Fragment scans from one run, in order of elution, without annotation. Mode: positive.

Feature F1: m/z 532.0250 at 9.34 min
175.070   12, 191.023   11, 249.062   21, 275.161   36, 318.795   49, 336.808   21, 363.792   16, 381.806   11, 408.787   14, 426.793   11, 451.798   10, 453.792   14, 471.801   13, 532.023   100

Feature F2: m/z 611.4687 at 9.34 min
83.086   4, 173.137   5, 405.359   6, 423.364   70, 424.368   18, 608.164   7, 608.332   8, 609.343   100, 609.491   5, 611.465   9

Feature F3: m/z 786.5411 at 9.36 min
184.073   1, 786.540   100

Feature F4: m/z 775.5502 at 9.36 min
115.075   53, 117.091   85, 157.102   33, 157.122   31, 175.133   59, 313.199   34, 331.210   38, 389.252   100, 447.293   93, 505.335   89, 563.378   69, 621.417   61, 679.460   65, 737.502   51

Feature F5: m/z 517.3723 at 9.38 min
233.116   100, 234.120   14, 235.129   8, 389.253   4, 445.277   3, 447.291   3, 515.382   3

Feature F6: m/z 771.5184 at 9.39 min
115.075   25, 117.091   26, 175.133   18, 233.176   10, 387.237   13, 389.254   26, 445.279   14, 447.292   33, 505.335   20, 563.377   22, 621.417   17, 679.462   14, 737.503   13, 771.516   100

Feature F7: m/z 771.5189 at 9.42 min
115.075   4, 117.092   8, 175.133   7, 387.237   5, 389.252   6, 445.276   4, 447.289   5, 505.336   5, 563.375   4, 621.423   4, 679.459   4, 737.508   5, 749.015   4, 771.517   100

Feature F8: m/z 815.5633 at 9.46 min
175.133   1, 233.176   1, 261.227   1, 296.254   1, 337.109   1, 621.412   1, 634.578   3, 652.591   1, 654.608   1, 812.897   1, 813.570   1, 814.026   1, 815.562   100

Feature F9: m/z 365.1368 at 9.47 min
81.070   5, 284.295   13, 365.136   100

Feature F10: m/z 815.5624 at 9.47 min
261.229   1, 278.245   1, 616.575   1, 634.580   2, 635.587   1, 652.587   2, 653.588   1, 815.562   100

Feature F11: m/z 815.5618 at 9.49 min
634.581   1, 652.593   1, 815.562   100

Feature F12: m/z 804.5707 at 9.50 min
117.091   89, 157.104   42, 175.133   81, 186.123   43, 233.175   42, 389.251   83, 447.294   96, 505.335   89, 563.375   67, 621.420   69, 679.462   70, 737.503   48, 795.545   34, 802.887   100

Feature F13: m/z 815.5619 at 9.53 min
814.554   11, 815.057   9, 815.562   100, 815.883   1

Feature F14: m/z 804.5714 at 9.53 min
115.075   45, 117.091   87, 175.132   63, 186.125   37, 233.175   37, 389.252   86, 447.294   100, 505.336   88, 563.377   64, 621.421   69, 679.460   71, 737.503   47, 795.545   38, 802.887   53

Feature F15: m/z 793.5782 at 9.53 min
87.044   30, 99.082   23, 108.086   66, 115.076   52, 117.091   100, 137.107   48, 157.123   51, 159.138   11, 166.129   24, 175.133   95, 233.175   41, 309.229   12, 367.268   19, 409.269   12

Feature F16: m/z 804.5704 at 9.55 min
115.076   39, 117.091   67, 157.103   37, 175.132   55, 186.124   37, 389.252   78, 447.294   100, 505.335   82, 563.377   63, 621.420   56, 679.462   58, 737.506   49, 795.545   38, 802.887   37

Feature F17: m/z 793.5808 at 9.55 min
87.044   35, 99.081   28, 108.085   65, 115.075   62, 117.091   100, 137.106   27, 157.123   52, 166.127   18, 175.133   88, 176.136   20, 233.174   49, 251.186   12, 425.316   12, 467.308   12

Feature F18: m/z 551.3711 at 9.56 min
174.073   3, 175.071   3, 191.018   2, 233.111   4, 249.064   4, 251.055   2, 337.103   2, 365.143   3, 423.182   2, 481.235   2, 505.334   3, 548.444   3, 549.368   2, 551.371   100

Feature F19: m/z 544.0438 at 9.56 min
115.076   15, 175.130   12, 261.146   100, 262.151   13, 313.196   22, 331.211   15, 351.231   12, 371.240   17, 389.251   23, 409.266   21, 438.288   12, 447.295   17, 467.309   20, 505.335   18

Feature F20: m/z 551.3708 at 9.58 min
160.988   2, 174.073   2, 232.112   4, 233.072   2, 233.111   3, 247.047   5, 249.060   4, 262.131   3, 365.140   3, 481.228   2, 505.335   4, 530.479   3, 549.414   3, 551.371   100

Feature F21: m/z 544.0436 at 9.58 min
115.076   8, 117.092   22, 175.135   7, 261.147   100, 262.150   9, 313.199   9, 380.252   7, 389.252   16, 409.271   10, 438.287   15, 447.293   15, 448.293   6, 496.329   7, 505.328   6

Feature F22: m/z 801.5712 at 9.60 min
115.076   9, 117.091   15, 175.133   10, 313.200   6, 331.210   6, 389.251   19, 447.294   19, 505.337   15, 563.376   10, 621.420   11, 679.461   11, 737.505   11, 795.545   8, 801.571   100

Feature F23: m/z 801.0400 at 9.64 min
115.075   7, 117.091   7, 175.134   10, 313.201   5, 389.252   11, 447.297   12, 505.336   10, 563.378   8, 621.418   8, 679.459   5, 737.502   8, 795.545   8, 799.527   6, 801.041   100

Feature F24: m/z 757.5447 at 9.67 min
117.091   2, 184.072   4, 232.114   2, 365.133   3, 411.363   2, 754.617   5, 755.508   4, 755.599   3, 757.544   100

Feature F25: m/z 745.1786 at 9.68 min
184.075   5, 245.227   8, 250.256   7, 262.253   100, 263.256   24, 280.264   12, 300.288   9, 544.512   25, 545.518   14, 546.527   9, 562.520   15, 563.526   8, 724.569   7, 745.180   83

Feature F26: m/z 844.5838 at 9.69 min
175.130   1, 233.177   1, 337.108   1, 447.289   1, 563.385   1, 841.910   1, 842.251   1, 842.578   1, 843.080   1, 844.583   100

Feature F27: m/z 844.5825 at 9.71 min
117.090   1, 843.066   1, 844.583   100

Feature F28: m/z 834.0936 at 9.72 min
115.075   28, 117.091   77, 157.122   39, 175.132   49, 186.124   32, 233.175   48, 389.252   60, 447.293   100, 505.335   59, 563.376   69, 621.419   59, 679.461   61, 737.506   48, 795.542   41

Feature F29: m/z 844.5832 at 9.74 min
842.575   1, 844.582   100

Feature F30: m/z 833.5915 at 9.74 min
115.075   51, 117.091   92, 157.104   42, 175.133   74, 186.125   44, 331.210   47, 389.253   98, 447.293   100, 505.337   94, 563.377   74, 621.422   78, 679.460   82, 737.503   64, 795.545   53

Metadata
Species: Homo sapiens
Acquired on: maXis
Run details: material: rectal swab; method: C18 RP-UHPLC, positive, Bruker maXis Impact; treatment: after probiotic supplement; clinical group: pregnant
Study: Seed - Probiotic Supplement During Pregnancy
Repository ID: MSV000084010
